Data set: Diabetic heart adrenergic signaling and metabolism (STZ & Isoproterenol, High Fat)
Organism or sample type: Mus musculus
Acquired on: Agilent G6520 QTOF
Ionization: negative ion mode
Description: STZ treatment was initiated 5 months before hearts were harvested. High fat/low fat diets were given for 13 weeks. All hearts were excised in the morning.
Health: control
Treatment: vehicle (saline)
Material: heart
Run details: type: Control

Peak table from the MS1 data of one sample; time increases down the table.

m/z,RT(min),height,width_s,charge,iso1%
210.925,21.33,2.5e3,31,-,-
332.854,21.33,1.1e3,14,-,-
289.902,21.33,8.0e2,27,-,-
310.894,21.35,2.5e3,28,-,-
338.883,21.35,9.0e2,13,-,-
314.892,21.35,7.7e2,14,-,-
364.880,21.37,2.2e3,27,-,-
580.031,21.37,1.2e3,42,-,-
311.897,21.38,9.1e2,33,-,-
233.918,21.40,3.9e3,29,-,-
358.118,21.43,1.2e3,8,-,-
314.897,21.47,8.0e2,26,-,-
384.022,21.48,3.8e3,9,-,-
399.998,21.48,1.2e3,10,-,-
440.018,21.48,1.2e3,8,-,-
420.002,21.48,8.2e2,9,-,-
399.993,21.50,1.1e3,9,-,-
178.886,21.50,1.0e3,6,-,-
732.062,21.52,1.6e3,9,-,-
247.050,21.53,1.5e3,20,-,-
282.244,21.53,8.6e2,29,-,-
256.230,21.55,9.0e2,24,-,-
756.014,21.57,8.5e2,6,-,-
703.056,21.58,1.3e3,14,-,-
386.987,21.58,1.2e3,9,-,-
588.939,21.58,1.0e3,6,-,-
96.967,21.58,9.9e2,22,-,-
138.975,21.58,9.6e2,22,-,-
693.961,21.58,7.8e2,10,-,-
504.979,21.60,3.0e3,16,1,25
262.998,21.60,2.8e3,21,1,20
719.038,21.60,1.7e3,20,-,-
192.985,21.60,1.2e3,11,-,-
598.972,21.60,8.5e2,18,-,-
577.048,21.60,8.0e2,16,-,-
451.004,21.62,3.3e3,27,-,-
739.033,21.62,3.1e3,21,1,32
1065.090,21.62,3.0e3,17,-,-
267.067,21.62,1.7e3,24,-,-
371.015,21.62,1.3e3,28,-,-
484.970,21.62,1.3e3,15,-,-
192.983,21.62,1.2e3,27,-,-
1081.066,21.62,1.1e3,18,-,-
510.969,21.63,1.8e3,21,1,27
432.992,21.63,1.1e3,26,-,-
192.909,21.63,9.1e2,8,-,-
388.989,21.63,8.2e2,12,-,-
755.019,21.65,3.0e3,21,-,-
420.957,21.65,1.6e3,27,-,-
640.923,21.65,1.5e3,14,-,-
544.936,21.65,7.7e2,8,-,-
150.975,21.67,1.5e3,24,-,-
965.984,21.67,1.4e3,20,-,-
1066.093,21.67,1.4e3,17,-,-
1087.069,21.67,1.1e3,18,-,-
408.991,21.67,1.1e3,18,-,-
138.977,21.67,1.0e3,6,-,-
373.027,21.67,1.0e3,24,-,-
450.006,21.67,8.2e2,27,-,-
528.977,21.68,1.4e3,25,-,-
564.948,21.68,1.3e3,16,-,-
777.003,21.68,1.2e3,23,-,-
466.981,21.70,2.4e3,26,-,-
734.026,21.70,1.5e3,20,-,-
563.947,21.70,1.5e3,11,-,-
582.956,21.70,1.1e3,17,-,-
388.984,21.70,8.1e2,11,-,-
390.994,21.72,2.3e3,27,-,-
350.039,21.72,1.3e3,26,-,-
658.933,21.72,1.2e3,15,-,-
1103.043,21.72,7.9e2,17,1,36
442.943,21.77,1.6e3,30,-,-
524.935,21.77,1.5e3,22,-,-
428.987,21.77,1.2e3,7,-,-
422.953,21.77,9.4e2,21,-,-
386.990,21.78,1.3e3,20,-,-
452.006,21.78,8.0e2,23,-,-
426.985,21.80,2.5e3,19,-,-
178.885,21.80,1.8e3,11,-,-
192.906,21.82,2.9e3,13,-,-
177.890,21.82,2.1e3,14,-,-
428.828,21.82,1.5e3,15,-,-
352.851,21.82,1.4e3,26,-,-
703.061,21.82,8.3e2,11,-,-
351.850,21.83,1.9e3,14,-,-
270.886,21.85,1.6e3,10,-,-
117.926,21.85,9.3e2,15,-,-
159.887,21.87,2.2e3,14,-,-
352.848,21.87,1.6e3,8,-,-
270.882,21.87,1.6e3,18,-,-
138.978,21.87,8.8e2,5,-,-
640.917,21.87,8.2e2,6,-,-
174.900,21.90,8.2e2,10,-,-
357.075,21.92,9.8e2,10,-,-
332.848,21.95,9.3e2,11,-,-
407.271,21.98,1.4e3,41,-,-
132.026,22.00,2.5e3,8,-,-
96.007,22.00,1.2e3,8,-,-
461.261,22.00,1.1e3,43,-,-
173.052,22.00,1.0e3,7,-,-
202.033,22.00,8.0e2,11,-,-
155.042,22.01,3.9e3,7,-,-
303.077,22.01,3.3e3,9,1,18
405.063,22.01,3.3e3,8,-,-
311.041,22.01,1.7e3,7,-,-
168.025,22.01,1.7e3,7,-,-
115.000,22.01,1.6e3,6,-,-
156.941,22.01,1.4e3,29,-,-
285.065,22.01,1.3e3,6,-,-
959.950,22.01,8.8e2,40,-,-
336.009,22.05,2.1e3,11,-,-
280.229,22.05,1.2e3,198,-,-
337.889,22.05,9.4e2,12,-,-
234.916,22.06,3.5e3,21,-,-
358.023,22.06,1.7e3,9,-,-
684.125,22.06,1.1e3,9,-,-
422.080,22.06,8.2e2,7,-,-
330.568,22.08,2.6e3,9,2,32
320.044,22.08,1.6e3,8,-,-
257.918,22.08,1.4e3,23,-,-
686.108,22.10,1.2e3,9,-,-
487.270,22.10,9.8e2,42,-,-
370.861,22.10,8.5e2,20,-,-
294.882,22.10,8.2e2,17,-,-
259.916,22.11,1.1e3,15,-,-
229.006,22.11,1.0e3,24,-,-
292.885,22.13,3.6e3,21,-,-
210.926,22.13,1.9e3,23,-,-
214.909,22.13,1.8e3,21,-,-
312.898,22.13,1.4e3,29,-,-
259.913,22.13,9.8e2,23,-,-
338.886,22.13,7.9e2,18,-,-
310.895,22.15,2.0e3,14,-,-
364.881,22.15,1.7e3,20,1,22
207.062,22.15,1.5e3,7,-,-
293.883,22.15,9.7e2,21,-,-
309.002,22.18,1.1e3,9,-,-
260.912,22.18,9.1e2,30,-,-
386.977,22.20,1.4e3,7,-,-
125.022,22.20,1.1e3,8,-,-
275.009,22.20,7.9e2,8,-,-
332.024,22.21,1.3e3,11,-,-
346.046,22.25,7.8e2,32,-,-
410.071,22.28,1.5e3,10,-,-
112.045,22.28,9.4e2,31,-,-
256.230,22.28,8.8e2,72,-,-
154.990,22.31,1.8e3,6,-,-
248.970,22.38,1.2e3,21,-,-
580.033,22.38,1.2e3,100,-,-
212.995,22.41,3.4e3,20,-,-
579.015,22.41,2.3e3,9,-,-
425.084,22.41,2.1e3,28,1,34
67.018,22.41,1.6e3,26,-,-
197.952,22.41,7.9e2,41,-,-
154.992,22.45,2.5e3,20,-,-
116.022,22.46,2.1e3,27,-,-
412.071,22.46,1.4e3,29,-,-
405.017,22.46,1.3e3,12,-,-
286.913,22.46,1.1e3,15,-,-
85.027,22.48,3.6e3,27,-,-
301.006,22.50,1.6e3,31,-,-
405.021,22.50,1.4e3,15,-,-
169.002,22.50,1.0e3,20,-,-
130.999,22.50,9.6e2,11,-,-
338.887,22.50,8.4e2,18,-,-
391.024,22.51,9.6e2,7,-,-
375.964,22.51,8.5e2,34,-,-
452.938,22.53,1.4e3,33,1,34
270.952,22.53,7.8e2,21,-,-
87.007,22.55,3.2e3,26,-,-
410.073,22.55,1.4e3,19,-,-
451.939,22.56,2.2e3,33,-,-
661.059,22.56,8.7e2,13,-,-
378.982,22.58,2.2e3,33,-,-
449.941,22.58,2.1e3,32,-,-
198.949,22.61,2.4e3,325,-,-
764.033,22.64,1.7e3,9,-,-
528.914,22.64,1.7e3,32,-,-
461.265,22.68,8.3e2,15,-,-
184.980,22.69,3.4e3,9,-,-
196.902,22.71,1.1e3,13,-,-
174.949,22.73,1.9e3,18,-,-
206.961,22.73,1.1e3,11,-,-
194.909,22.79,2.3e3,9,-,-
318.881,22.84,8.9e2,14,-,-
287.904,22.84,8.2e2,12,-,-
134.892,22.86,9.8e2,16,-,-
196.971,22.86,9.5e2,8,-,-
168.987,22.93,1.5e3,8,-,-
440.864,22.93,8.6e2,33,-,-
194.903,22.94,3.1e3,20,-,-
116.956,22.94,1.4e3,47,-,-
196.899,22.99,1.6e3,24,-,-
314.897,22.99,8.9e2,22,-,-
332.850,23.03,9.6e2,35,-,-
330.904,23.06,8.0e2,9,-,-
257.917,23.08,1.4e3,28,-,-
373.964,23.08,9.1e2,25,-,-
402.001,23.11,1.2e3,10,-,-
289.901,23.11,8.5e2,23,-,-
294.882,23.13,8.4e2,36,-,-
214.909,23.14,2.2e3,83,-,-
194.907,23.16,2.5e3,14,-,-
350.851,23.16,8.5e2,23,-,-
260.913,23.19,1.1e3,47,-,-
138.936,23.21,1.2e3,78,-,-
196.901,23.22,1.5e3,10,-,-
311.899,23.22,1.1e3,84,-,-
194.903,23.26,2.7e3,7,-,-
324.929,23.31,2.6e3,10,-,-
150.965,23.31,1.1e3,6,-,-
371.963,23.31,9.4e2,9,-,-
330.908,23.31,8.6e2,8,-,-
168.977,23.32,3.7e3,9,-,-
78.957,23.32,1.9e3,10,-,-
156.941,23.32,1.8e3,38,-,-
402.904,23.32,1.7e3,8,-,-
166.970,23.32,8.1e2,10,-,-
322.917,23.32,8.0e2,7,-,-
246.954,23.34,1.2e3,10,-,-
228.941,23.34,1.0e3,9,-,-
230.908,23.37,8.6e2,12,-,-
233.040,23.42,8.7e2,13,-,-
260.914,23.47,1.0e3,16,-,-
352.846,23.49,9.1e2,11,-,-
210.925,23.52,2.5e3,88,-,-
293.884,23.52,1.1e3,87,-,-
287.905,23.59,1.5e3,72,-,-
259.917,23.61,1.2e3,14,-,-
294.881,23.64,1.0e3,44,-,-
418.100,23.66,2.0e3,10,-,-
330.909,23.66,9.8e2,29,-,-
314.900,23.66,9.5e2,6,-,-
474.832,23.67,9.8e2,26,-,-
364.880,23.69,1.9e3,83,-,-
366.879,23.71,9.3e2,21,-,-
230.910,23.71,8.4e2,53,-,-
234.916,23.72,3.9e3,104,1,15
256.229,23.72,8.0e2,74,-,-
196.900,23.74,1.6e3,60,-,-
318.878,23.74,8.2e2,40,-,-
338.887,23.76,1.3e3,104,-,-
310.894,23.79,2.6e3,88,-,-
260.912,23.82,1.1e3,35,-,-
407.268,23.84,9.4e2,14,-,-
335.894,23.90,1.5e3,86,-,-
828.972,23.90,1.1e3,101,-,-
194.915,23.94,1.7e3,9,-,-
380.897,23.94,9.3e2,54,-,-
314.896,23.95,1.3e3,107,-,-
366.878,24.00,9.7e2,13,-,-
366.883,24.04,8.3e2,8,-,-
138.936,24.07,1.1e3,57,-,-
282.244,24.07,8.3e2,20,-,-
272.876,24.09,2.6e3,250,-,-
194.905,24.12,2.8e3,24,-,-
111.006,24.12,1.3e3,24,-,-
111.008,24.14,8.3e2,10,-,-
306.069,24.15,2.8e3,47,-,-
412.817,24.17,1.0e3,30,-,-
476.830,24.19,1.0e3,15,-,-
483.967,24.20,1.8e3,15,-,-
534.797,24.20,1.6e3,30,-,-
525.966,24.20,1.5e3,16,1,28
529.981,24.20,1.5e3,14,-,-
352.850,24.20,1.2e3,96,-,-
875.011,24.20,1.0e3,10,-,-
368.993,24.20,9.8e2,8,-,-
475.832,24.20,9.3e2,31,-,-
357.080,24.20,8.9e2,19,-,-
607.954,24.20,8.6e2,13,-,-
372.962,24.22,3.4e3,30,1,19
346.048,24.22,2.8e3,15,-,-
485.967,24.22,1.9e3,13,-,-
469.973,24.22,1.6e3,17,1,24
505.962,24.22,1.5e3,18,-,-
456.821,24.22,1.4e3,28,-,-
659.937,24.22,9.4e2,10,-,-
563.950,24.22,9.1e2,9,-,-
589.948,24.22,8.0e2,5,-,-
371.971,24.22,7.8e2,8,-,-
408.003,24.24,2.5e3,12,1,11
853.030,24.24,2.4e3,10,1,25
134.043,24.24,9.7e2,18,-,-
578.803,24.24,8.0e2,20,-,-
474.832,24.25,2.5e3,24,-,-
158.921,24.25,2.1e3,14,-,-
559.055,24.25,1.1e3,19,-,-
332.852,24.25,9.4e2,40,-,-
711.920,24.25,8.0e2,26,-,-
294.986,24.29,1.4e3,31,-,-
450.939,24.30,1.2e3,32,-,-
395.859,24.32,1.4e3,33,-,-
330.903,24.32,1.0e3,13,-,-
196.898,24.34,1.2e3,16,-,-
371.966,24.35,9.5e2,18,-,-
274.874,24.37,1.9e3,159,-,-
345.000,24.40,2.3e3,15,-,-
376.934,24.40,1.5e3,13,-,-
559.054,24.40,8.7e2,43,-,-
96.967,24.40,7.8e2,15,-,-
398.943,24.42,1.6e3,12,-,-
260.913,24.42,1.0e3,47,-,-
350.851,24.45,1.0e3,74,-,-
433.283,24.49,7.9e2,29,-,-
366.882,24.52,8.1e2,15,-,-
440.864,24.53,1.2e3,98,-,-
330.910,24.55,1.2e3,9,-,-
313.899,24.55,8.5e2,32,-,-
196.899,24.57,1.5e3,15,-,-
338.887,24.57,1.2e3,32,-,-
311.899,24.58,1.0e3,34,-,-
366.876,24.60,8.5e2,8,-,-
176.040,24.62,8.9e2,94,-,-
268.894,24.63,8.2e2,25,-,-
196.901,24.65,1.4e3,7,-,-
294.883,24.68,8.6e2,13,-,-
440.861,24.77,1.1e3,40,-,-
230.910,24.78,8.8e2,14,-,-
959.953,24.78,8.3e2,91,-,-
366.877,24.78,8.2e2,8,-,-
599.996,24.85,8.1e2,13,-,-
309.000,24.87,2.8e3,13,2,56
172.520,24.87,1.8e3,10,-,-
370.859,24.87,1.2e3,34,-,-
581.976,24.87,9.5e2,14,-,-
260.507,24.88,3.3e3,10,2,41
522.017,24.88,2.1e3,11,1,30
382.091,24.88,1.4e3,10,-,-
294.881,24.88,1.3e3,64,-,-
208.529,24.90,3.2e3,12,-,-
260.505,24.90,3.0e3,13,2,44
134.043,24.90,3.0e3,13,-,-
290.489,24.90,2.3e3,11,-,-
338.482,24.90,1.8e3,12,-,-
500.010,24.90,1.7e3,10,-,-
269.511,24.90,1.5e3,8,-,-
299.495,24.90,1.4e3,11,-,-
266.082,24.90,9.6e2,13,-,-
346.047,24.92,1.8e3,14,-,-
352.849,24.92,1.2e3,19,-,-
207.064,24.95,2.0e3,269,-,-
293.884,24.97,1.2e3,145,-,-
230.909,25.00,9.1e2,22,-,-
257.918,25.03,2.2e3,213,-,-
318.878,25.03,9.2e2,78,-,-
366.882,25.03,8.5e2,16,-,-
347.033,25.05,1.1e3,46,-,-
260.911,25.10,1.2e3,16,-,-
287.903,25.12,1.1e3,8,-,-
194.917,25.13,1.5e3,7,-,-
155.943,25.16,1.5e3,111,-,-
332.851,25.16,9.4e2,89,-,-
534.800,25.18,7.9e2,28,-,-
194.920,25.21,1.8e3,9,-,-
352.850,25.26,1.2e3,49,-,-
138.936,25.26,1.1e3,71,-,-
196.898,25.33,1.5e3,15,-,-
294.882,25.35,1.1e3,89,-,-
1121.994,25.35,8.6e2,111,-,-
233.038,25.35,7.8e2,9,-,-
230.911,25.40,8.4e2,18,-,-
426.016,25.41,1.0e3,14,-,-
132.929,25.41,8.0e2,11,-,-
194.915,25.43,1.7e3,12,-,-
260.914,25.45,1.0e3,17,-,-
442.007,25.48,2.0e3,12,-,-
314.895,25.50,1.1e3,11,-,-
338.885,25.53,1.1e3,9,-,-
196.899,25.55,1.5e3,58,-,-
337.891,25.58,1.9e3,218,-,-
318.877,25.58,1.1e3,56,-,-
534.796,25.58,8.6e2,28,-,-
808.098,25.65,2.0e3,13,1,39
403.547,25.65,1.4e3,10,-,-
306.069,25.66,1.8e3,17,-,-
330.907,25.68,9.5e2,12,-,-
347.032,25.68,9.4e2,25,-,-
380.895,25.71,9.6e2,49,-,-
276.925,25.73,8.2e2,40,-,-
364.881,25.75,2.0e3,156,-,-
156.942,25.75,1.6e3,156,-,-
330.910,25.76,8.5e2,12,-,-
256.229,25.76,7.7e2,83,-,-
116.955,25.78,1.9e3,189,-,-
174.950,25.79,2.3e3,196,-,-
397.855,25.88,1.1e3,93,-,-
330.904,25.89,9.9e2,14,-,-
312.899,25.93,2.4e3,196,-,-
311.900,25.93,1.2e3,40,-,-
233.042,25.93,8.9e2,6,-,-
1121.997,25.93,8.7e2,108,-,-
395.858,25.94,1.0e3,65,-,-
138.938,25.96,1.0e3,15,-,-
456.820,25.96,7.8e2,69,-,-
338.888,25.98,1.4e3,34,-,-
440.863,25.98,1.4e3,77,-,-
366.879,25.98,1.2e3,93,-,-
138.935,25.98,8.9e2,14,-,-
370.860,25.99,1.1e3,49,-,-
